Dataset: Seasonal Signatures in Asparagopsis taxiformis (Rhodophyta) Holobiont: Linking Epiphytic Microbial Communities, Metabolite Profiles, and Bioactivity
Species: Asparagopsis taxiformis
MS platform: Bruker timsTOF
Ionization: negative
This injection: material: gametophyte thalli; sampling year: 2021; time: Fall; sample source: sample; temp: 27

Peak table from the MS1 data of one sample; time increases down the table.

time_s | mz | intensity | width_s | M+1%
369 | 656.5892 | 5.4e3 | 8 | -
369 | 812.8657 | 4.8e3 | 15 | -
369 | 496.8290 | 4.3e3 | 10 | -
369 | 211.1706 | 3.7e3 | 6 | -
369 | 670.6062 | 3.6e3 | 15 | -
369 | 658.5894 | 3.1e3 | 8 | -
369 | 572.5031 | 3.0e3 | 6 | -
369 | 860.8506 | 2.5e3 | 13 | -
369 | 754.9204 | 1.8e3 | 13 | -
369 | 498.8272 | 1.7e3 | 8 | -
369 | 612.7171 | 1.4e3 | 13 | -
371 | 544.7484 | 6.3e3 | 10 | 35
371 | 814.8629 | 4.8e3 | 11 | -
371 | 620.4893 | 4.5e3 | 6 | -
371 | 618.4914 | 4.4e3 | 6 | -
371 | 548.7443 | 4.1e3 | 15 | -
371 | 668.6078 | 3.7e3 | 11 | -
371 | 294.9041 | 2.9e3 | 77 | -
371 | 494.8304 | 2.2e3 | 12 | -
371 | 312.9147 | 1.7e3 | 33 | -
371 | 782.5771 | 1.7e3 | 10 | -
372 | 314.8335 | 5.9e3 | 6 | -
372 | 318.8290 | 5.8e3 | 8 | -
372 | 534.7075 | 5.6e3 | 8 | -
372 | 532.7104 | 4.3e3 | 6 | -
372 | 600.6920 | 3.8e3 | 8 | -
372 | 828.4425 | 2.4e3 | 6 | -
372 | 718.5065 | 1.3e3 | 10 | -
374 | 316.8125 | 5.8e3 | 7 | -
374 | 206.1554 | 4.9e3 | 7 | -
374 | 536.7059 | 4.5e3 | 8 | -
374 | 508.7729 | 4.2e3 | 10 | -
374 | 510.7703 | 3.8e3 | 10 | -
374 | 538.7014 | 2.7e3 | 6 | -
374 | 295.1380 | 1.6e3 | 11 | -
374 | 720.5058 | 1.3e3 | 14 | -
376 | 562.7175 | 8.0e3 | 7 | -
376 | 540.6963 | 5.1e3 | 9 | -
376 | 544.6934 | 4.9e3 | 9 | -
376 | 277.1454 | 3.0e3 | 9 | -
376 | 500.7207 | 2.6e3 | 7 | -
376 | 658.6079 | 2.3e3 | 27 | -
376 | 502.7183 | 2.1e3 | 7 | -
376 | 313.1572 | 2.1e3 | 11 | -
376 | 752.5436 | 1.7e3 | 9 | -
376 | 750.5453 | 1.5e3 | 8 | -
377 | 153.1286 | 7.1e3 | 7 | -
377 | 648.6375 | 6.8e3 | 7 | -
377 | 566.7142 | 6.8e3 | 7 | -
377 | 716.5662 | 5.2e3 | 7 | -
377 | 632.7402 | 4.7e3 | 11 | -
377 | 197.1185 | 4.2e3 | 7 | -
377 | 714.5672 | 3.8e3 | 8 | -
377 | 630.7414 | 3.6e3 | 11 | -
377 | 708.5537 | 3.6e3 | 14 | -
377 | 634.7391 | 3.5e3 | 10 | -
377 | 700.5638 | 3.2e3 | 20 | -
377 | 701.5634 | 3.0e3 | 15 | -
377 | 718.5634 | 3.0e3 | 7 | -
377 | 640.6497 | 2.8e3 | 9 | -
377 | 462.8056 | 2.5e3 | 17 | -
377 | 650.6355 | 2.3e3 | 22 | -
377 | 686.5466 | 2.2e3 | 25 | -
377 | 688.5456 | 1.8e3 | 15 | -
377 | 744.5886 | 1.8e3 | 9 | -
377 | 590.6313 | 1.7e3 | 11 | -
377 | 496.7902 | 1.6e3 | 7 | -
377 | 684.5484 | 1.6e3 | 15 | -
377 | 684.6247 | 1.4e3 | 24 | -
377 | 414.6839 | 1.3e3 | 10 | -
377 | 258.8438 | 1.3e3 | 23 | -
377 | 664.6075 | 1.1e3 | 12 | -
379 | 542.7315 | 6.9e3 | 10 | -
379 | 269.2124 | 6.8e3 | 11 | -
379 | 293.1763 | 5.9e3 | 10 | -
379 | 544.7301 | 4.8e3 | 9 | -
379 | 540.7330 | 4.5e3 | 11 | -
379 | 620.6596 | 4.3e3 | 22 | -
379 | 730.5700 | 3.7e3 | 14 | -
379 | 582.8292 | 3.5e3 | 9 | -
379 | 728.5740 | 3.2e3 | 11 | -
379 | 668.6445 | 3.1e3 | 20 | -
379 | 808.5183 | 2.9e3 | 31 | -
379 | 732.5657 | 2.8e3 | 10 | -
379 | 633.5874 | 2.8e3 | 6 | -
379 | 642.5761 | 2.2e3 | 7 | -
379 | 596.6063 | 1.6e3 | 15 | -
379 | 823.5345 | 1.5e3 | 6 | -
379 | 618.6603 | 1.2e3 | 8 | -
381 | 755.5232 | 8.0e3 | 9 | -
381 | 640.5774 | 7.7e3 | 8 | -
381 | 606.6925 | 5.9e3 | 11 | -
381 | 612.6873 | 5.4e3 | 10 | -
381 | 754.5226 | 5.4e3 | 8 | -
381 | 228.9322 | 4.8e3 | 71 | -
381 | 674.5833 | 4.6e3 | 10 | -
381 | 607.6941 | 4.6e3 | 12 | -
381 | 670.6421 | 4.4e3 | 19 | -
381 | 824.5314 | 4.1e3 | 11 | 72
381 | 672.5867 | 3.3e3 | 12 | -
381 | 594.6089 | 2.7e3 | 25 | -
381 | 460.8068 | 2.2e3 | 19 | -
381 | 697.6051 | 2.1e3 | 46 | -
381 | 538.7362 | 1.5e3 | 6 | -
381 | 138.9404 | 1.5e3 | 12 | -
382 | 239.0601 | 3.5e3 | 6 | -
382 | 892.4219 | 3.3e3 | 10 | -
382 | 890.4239 | 3.1e3 | 8 | -
382 | 700.5984 | 3.0e3 | 46 | -
382 | 592.6096 | 2.7e3 | 13 | -
382 | 894.4214 | 2.6e3 | 12 | -
382 | 662.7350 | 1.8e3 | 6 | -
382 | 677.5940 | 1.6e3 | 5 | -
382 | 162.9602 | 1.5e3 | 30 | -
383 | 616.7129 | 7.4e3 | 8 | 26
383 | 614.7144 | 5.1e3 | 8 | 47
383 | 315.2545 | 5.1e3 | 14 | -
383 | 416.8826 | 5.0e3 | 7 | -
383 | 496.6258 | 2.2e3 | 6 | -
383 | 695.6081 | 2.1e3 | 48 | -
383 | 590.6055 | 1.7e3 | 5 | -
383 | 681.5184 | 1.6e3 | 4 | -
383 | 270.7511 | 1.2e3 | 8 | -
384 | 208.8293 | 4.9e3 | 57 | -
384 | 414.8849 | 2.9e3 | 4 | -
384 | 684.5844 | 2.7e3 | 8 | -
384 | 418.8800 | 2.5e3 | 4 | -
384 | 752.4268 | 1.7e3 | 8 | -
384 | 686.5821 | 1.7e3 | 4 | -
384 | 315.1967 | 1.4e3 | 5 | -
384 | 582.6470 | 1.4e3 | 5 | -
384 | 580.6500 | 1.3e3 | 8 | -
384 | 225.1500 | 1.3e3 | 8 | -
385 | 698.6002 | 5.6e3 | 45 | 32
385 | 632.5873 | 4.8e3 | 18 | -
385 | 630.5898 | 4.4e3 | 17 | -
385 | 744.5229 | 3.7e3 | 6 | -
385 | 672.6395 | 3.5e3 | 26 | -
385 | 628.5927 | 2.8e3 | 8 | -
385 | 666.5074 | 2.8e3 | 6 | -
385 | 748.5181 | 1.7e3 | 5 | -
385 | 728.5093 | 1.6e3 | 5 | -
385 | 103.0038 | 1.3e3 | 21 | -
386 | 628.6726 | 5.2e3 | 5 | -
386 | 724.5129 | 3.8e3 | 7 | -
386 | 122.9676 | 3.7e3 | 90 | -
386 | 722.5155 | 3.6e3 | 6 | -
386 | 746.5208 | 3.6e3 | 7 | -
386 | 582.8437 | 3.4e3 | 8 | -
386 | 630.6741 | 3.1e3 | 7 | -
386 | 674.6369 | 3.0e3 | 14 | -
386 | 532.9302 | 2.5e3 | 8 | -
386 | 524.8056 | 2.3e3 | 7 | -
386 | 742.5250 | 2.1e3 | 4 | -
386 | 676.6317 | 2.0e3 | 11 | -
386 | 283.1375 | 1.9e3 | 6 | -
386 | 718.5994 | 1.8e3 | 7 | -
386 | 622.5618 | 1.7e3 | 8 | -
386 | 414.7472 | 1.5e3 | 16 | -
386 | 720.5982 | 1.5e3 | 6 | -
386 | 530.9324 | 1.4e3 | 7 | -
388 | 228.8134 | 7.4e3 | 176 | -
388 | 296.7604 | 5.5e3 | 49 | -
388 | 762.4290 | 5.0e3 | 7 | -
388 | 764.4274 | 3.8e3 | 7 | -
388 | 206.9501 | 3.8e3 | 206 | -
388 | 726.5113 | 3.1e3 | 8 | -
388 | 584.8429 | 3.1e3 | 10 | -
388 | 611.0142 | 2.8e3 | 14 | -
388 | 760.4299 | 2.6e3 | 6 | -
388 | 670.6080 | 2.4e3 | 10 | -
388 | 766.4255 | 2.4e3 | 6 | -
388 | 524.6840 | 2.0e3 | 10 | -
388 | 584.6864 | 1.9e3 | 8 | -
388 | 140.9784 | 1.8e3 | 57 | -
388 | 534.9303 | 1.2e3 | 6 | -
389 | 668.9581 | 7.5e3 | 17 | 26
389 | 753.4225 | 6.0e3 | 6 | -
389 | 755.4198 | 6.0e3 | 6 | 25
389 | 662.6108 | 4.9e3 | 8 | -
389 | 772.5015 | 3.7e3 | 7 | -
389 | 751.4246 | 3.4e3 | 8 | -
389 | 520.8088 | 3.3e3 | 15 | 41
389 | 770.5025 | 3.3e3 | 7 | -
389 | 694.6047 | 3.3e3 | 46 | -
389 | 654.7259 | 2.5e3 | 11 | -
389 | 759.5522 | 2.1e3 | 8 | -
389 | 448.8074 | 2.0e3 | 8 | -
389 | 770.5416 | 1.8e3 | 5 | -
389 | 806.5216 | 1.4e3 | 16 | -
389 | 692.6083 | 1.2e3 | 24 | -
390 | 284.7420 | 7.0e3 | 60 | -
390 | 290.7666 | 5.8e3 | 51 | -
390 | 444.8115 | 5.4e3 | 10 | -
390 | 620.6055 | 5.2e3 | 8 | -
390 | 446.8095 | 4.9e3 | 10 | -
390 | 664.6119 | 4.5e3 | 10 | -
390 | 666.6116 | 3.3e3 | 8 | -
390 | 618.6068 | 2.8e3 | 7 | -
390 | 267.1969 | 2.7e3 | 15 | -
390 | 178.8444 | 2.7e3 | 56 | -
390 | 716.9438 | 2.4e3 | 14 | -
390 | 442.8148 | 2.1e3 | 7 | -
390 | 674.5175 | 1.8e3 | 8 | -
390 | 601.7125 | 1.7e3 | 5 | -
390 | 950.3780 | 1.7e3 | 5 | -
390 | 316.7396 | 1.6e3 | 49 | -
390 | 734.5574 | 1.6e3 | 17 | -
390 | 565.0315 | 1.5e3 | 13 | -
390 | 226.8323 | 1.4e3 | 28 | -
390 | 310.7749 | 1.1e3 | 7 | -
392 | 602.7127 | 6.7e3 | 8 | 45
392 | 654.6598 | 4.9e3 | 6 | -
392 | 706.4212 | 2.8e3 | 5 | -
392 | 704.4236 | 2.8e3 | 5 | -
392 | 652.6329 | 2.2e3 | 16 | -
392 | 618.5720 | 2.0e3 | 6 | -
392 | 188.9056 | 1.9e3 | 57 | -
392 | 952.3762 | 1.8e3 | 5 | -
392 | 624.7847 | 1.7e3 | 7 | -
392 | 646.9562 | 1.6e3 | 5 | -
392 | 954.3749 | 1.6e3 | 5 | -
393 | 688.5999 | 1.8e3 | 6 | -
393 | 644.9580 | 1.3e3 | 12 | -
393 | 676.5148 | 1.3e3 | 7 | -
394 | 696.6025 | 5.8e3 | 46 | -
394 | 206.8313 | 5.3e3 | 54 | -
394 | 580.8304 | 4.6e3 | 11 | -
394 | 774.5124 | 4.2e3 | 10 | -
394 | 343.8169 | 3.8e3 | 36 | -
394 | 356.8264 | 3.8e3 | 6 | -
394 | 532.6929 | 2.6e3 | 6 | -
394 | 825.1204 | 2.2e3 | 20 | -
394 | 345.8151 | 2.2e3 | 30 | -
394 | 341.8191 | 2.0e3 | 30 | -
396 | 288.7380 | 6.3e3 | 59 | -
396 | 473.0735 | 4.6e3 | 13 | -
396 | 776.5118 | 4.3e3 | 10 | 35
396 | 734.9550 | 4.3e3 | 16 | -
396 | 698.5339 | 2.9e3 | 8 | -
396 | 471.0752 | 2.7e3 | 9 | -
396 | 475.0717 | 2.5e3 | 11 | -
396 | 552.9994 | 2.0e3 | 7 | -
396 | 412.7475 | 1.9e3 | 16 | -
396 | 554.9974 | 1.8e3 | 11 | -
396 | 402.8307 | 1.4e3 | 14 | -
398 | 817.5068 | 5.6e3 | 11 | -
398 | 536.9031 | 4.9e3 | 7 | -
398 | 430.8980 | 3.3e3 | 7 | -
398 | 309.1533 | 2.8e3 | 17 | -
398 | 603.6630 | 2.8e3 | 9 | -
398 | 534.9454 | 2.8e3 | 11 | -
398 | 696.5366 | 2.7e3 | 9 | -
398 | 442.8986 | 2.0e3 | 7 | -
398 | 810.4824 | 2.0e3 | 33 | -
398 | 814.8793 | 1.3e3 | 9 | -
400 | 536.6204 | 7.4e3 | 7 | -
400 | 294.8438 | 7.0e3 | 7 | -
400 | 265.1086 | 6.8e3 | 7 | -
400 | 538.6184 | 6.2e3 | 10 | -
400 | 584.6061 | 3.9e3 | 9 | -
400 | 534.6222 | 3.8e3 | 7 | -
400 | 401.0587 | 3.6e3 | 12 | -
400 | 399.0613 | 3.4e3 | 12 | -
400 | 540.6161 | 3.3e3 | 7 | -
400 | 292.8456 | 3.2e3 | 10 | -
400 | 443.1105 | 3.0e3 | 12 | -
400 | 145.0508 | 2.8e3 | 7 | -
400 | 276.8194 | 2.4e3 | 16 | -
400 | 586.6023 | 2.4e3 | 16 | -
400 | 801.4934 | 2.2e3 | 29 | -
400 | 274.8215 | 2.2e3 | 31 | -
400 | 800.4934 | 2.1e3 | 31 | -
400 | 447.0469 | 1.7e3 | 9 | -
400 | 513.0765 | 1.7e3 | 7 | -
400 | 355.1563 | 1.7e3 | 7 | -
400 | 810.8492 | 1.2e3 | 8 | -
401 | 337.1458 | 6.5e3 | 12 | -
401 | 782.5539 | 6.5e3 | 16 | -
401 | 664.5769 | 5.9e3 | 6 | -
401 | 774.5633 | 5.8e3 | 10 | 74
401 | 834.4296 | 3.8e3 | 9 | 81
401 | 844.4200 | 3.5e3 | 7 | -
401 | 421.1281 | 2.8e3 | 12 | -
401 | 379.2495 | 2.6e3 | 9 | -
401 | 746.9547 | 1.6e3 | 13 | -
401 | 228.8330 | 1.6e3 | 42 | -
403 | 666.5742 | 5.4e3 | 8 | -
403 | 608.7269 | 3.5e3 | 19 | -
403 | 668.5734 | 2.8e3 | 8 | -
403 | 773.5697 | 2.0e3 | 8 | -
404 | 858.8351 | 6.5e3 | 19 | 27
404 | 340.7507 | 6.2e3 | 38 | -
404 | 541.7060 | 4.6e3 | 6 | -
404 | 582.8443 | 4.2e3 | 10 | 49
404 | 295.2282 | 3.6e3 | 8 | -
404 | 606.7283 | 3.5e3 | 15 | -
404 | 776.4438 | 3.2e3 | 17 | -
404 | 342.7485 | 3.1e3 | 39 | -
404 | 778.4426 | 3.0e3 | 12 | -
404 | 338.7524 | 2.9e3 | 41 | -
404 | 380.8624 | 2.6e3 | 6 | -
404 | 556.7303 | 2.3e3 | 6 | -
404 | 526.8034 | 2.0e3 | 24 | -
404 | 534.8242 | 1.7e3 | 8 | -
404 | 524.8070 | 1.4e3 | 10 | -
406 | 291.1998 | 7.6e3 | 13 | 23
406 | 614.7316 | 5.8e3 | 8 | -
406 | 615.7339 | 5.4e3 | 6 | -
406 | 622.7242 | 5.1e3 | 8 | -
406 | 460.6712 | 4.9e3 | 21 | -
406 | 584.8433 | 4.7e3 | 12 | -
406 | 654.7130 | 3.8e3 | 12 | -
406 | 662.7543 | 3.4e3 | 6 | -
406 | 394.7409 | 3.0e3 | 12 | -
406 | 460.9088 | 2.8e3 | 8 | -
406 | 396.7384 | 2.8e3 | 17 | -
406 | 966.3919 | 2.7e3 | 6 | -
406 | 536.8221 | 1.7e3 | 6 | -
406 | 334.8966 | 1.6e3 | 6 | -
406 | 356.9162 | 1.6e3 | 6 | -
406 | 812.8490 | 1.4e3 | 13 | -
407 | 756.5398 | 6.6e3 | 7 | -
407 | 758.5374 | 4.8e3 | 8 | -
407 | 652.7130 | 4.3e3 | 8 | -
407 | 508.7933 | 2.5e3 | 21 | -
407 | 359.8122 | 2.0e3 | 15 | -
407 | 444.9126 | 2.0e3 | 7 | -
407 | 226.8319 | 1.5e3 | 19 | -
407 | 528.8002 | 1.3e3 | 12 | -
409 | 806.4361 | 7.4e3 | 8 | -
409 | 804.4394 | 7.4e3 | 8 | -
409 | 482.7858 | 6.5e3 | 12 | -
409 | 480.7881 | 5.2e3 | 12 | -
409 | 802.4409 | 4.9e3 | 8 | -
409 | 378.7291 | 4.7e3 | 9 | -
409 | 808.4349 | 4.4e3 | 8 | -
409 | 462.8219 | 3.6e3 | 11 | -
409 | 484.7839 | 3.2e3 | 14 | -
409 | 464.8196 | 2.9e3 | 11 | -
409 | 600.7175 | 2.4e3 | 7 | -
409 | 478.7905 | 2.3e3 | 9 | -
409 | 728.5816 | 1.9e3 | 7 | -
409 | 558.7213 | 1.6e3 | 10 | -
409 | 434.7731 | 1.5e3 | 9 | -
411 | 362.8872 | 7.9e3 | 11 | -
411 | 516.6968 | 7.7e3 | 8 | -
411 | 562.7122 | 7.4e3 | 11 | -
411 | 323.2227 | 7.3e3 | 8 | -
411 | 352.8491 | 6.6e3 | 8 | -
411 | 591.0471 | 6.6e3 | 20 | -
411 | 442.8133 | 6.3e3 | 11 | -
411 | 564.7097 | 5.9e3 | 13 | -
411 | 602.6646 | 5.5e3 | 13 | -
411 | 282.9614 | 4.9e3 | 11 | -
411 | 560.7147 | 4.9e3 | 11 | -
411 | 572.7413 | 4.8e3 | 11 | -
411 | 376.7309 | 4.8e3 | 9 | -
411 | 284.9592 | 4.6e3 | 9 | -
411 | 650.6514 | 4.5e3 | 13 | -
411 | 658.6447 | 3.9e3 | 14 | -
411 | 856.4570 | 3.7e3 | 9 | -
411 | 323.1688 | 3.6e3 | 19 | -
411 | 824.4307 | 3.4e3 | 9 | -
411 | 406.8315 | 3.0e3 | 17 | -
411 | 586.7563 | 3.0e3 | 11 | -
411 | 858.4557 | 2.9e3 | 13 | -
411 | 570.7427 | 2.8e3 | 15 | -
411 | 822.4331 | 2.8e3 | 8 | -
411 | 518.6941 | 2.7e3 | 8 | -
411 | 566.7084 | 2.4e3 | 11 | -
411 | 826.4311 | 2.3e3 | 9 | -
411 | 860.4536 | 2.2e3 | 9 | -
411 | 284.9763 | 2.1e3 | 9 | -
411 | 286.9747 | 2.0e3 | 13 | -
411 | 856.5696 | 2.0e3 | 8 | -
413 | 906.4017 | 7.7e3 | 11 | -
413 | 235.1703 | 6.2e3 | 7 | -
413 | 838.9102 | 5.1e3 | 9 | -
413 | 448.8074 | 4.8e3 | 11 | -
413 | 359.1858 | 4.4e3 | 7 | -
413 | 700.5715 | 4.2e3 | 9 | -
413 | 294.8436 | 4.0e3 | 11 | -
413 | 212.8380 | 3.9e3 | 37 | -
413 | 836.9138 | 3.9e3 | 9 | -
413 | 840.9070 | 3.9e3 | 8 | -
413 | 574.7381 | 3.8e3 | 14 | -
413 | 769.5377 | 3.5e3 | 9 | -
413 | 498.8041 | 3.5e3 | 8 | -
413 | 180.8424 | 3.2e3 | 34 | -
413 | 884.3958 | 3.1e3 | 32 | -
413 | 496.8060 | 2.9e3 | 9 | -
413 | 296.8414 | 2.8e3 | 9 | -
413 | 897.4141 | 2.8e3 | 14 | -
413 | 620.6422 | 2.7e3 | 9 | -
413 | 408.8304 | 2.7e3 | 13 | -
413 | 472.9789 | 2.6e3 | 8 | -
413 | 882.3976 | 2.3e3 | 30 | -
413 | 764.4268 | 2.3e3 | 18 | -
413 | 762.4291 | 2.3e3 | 20 | -
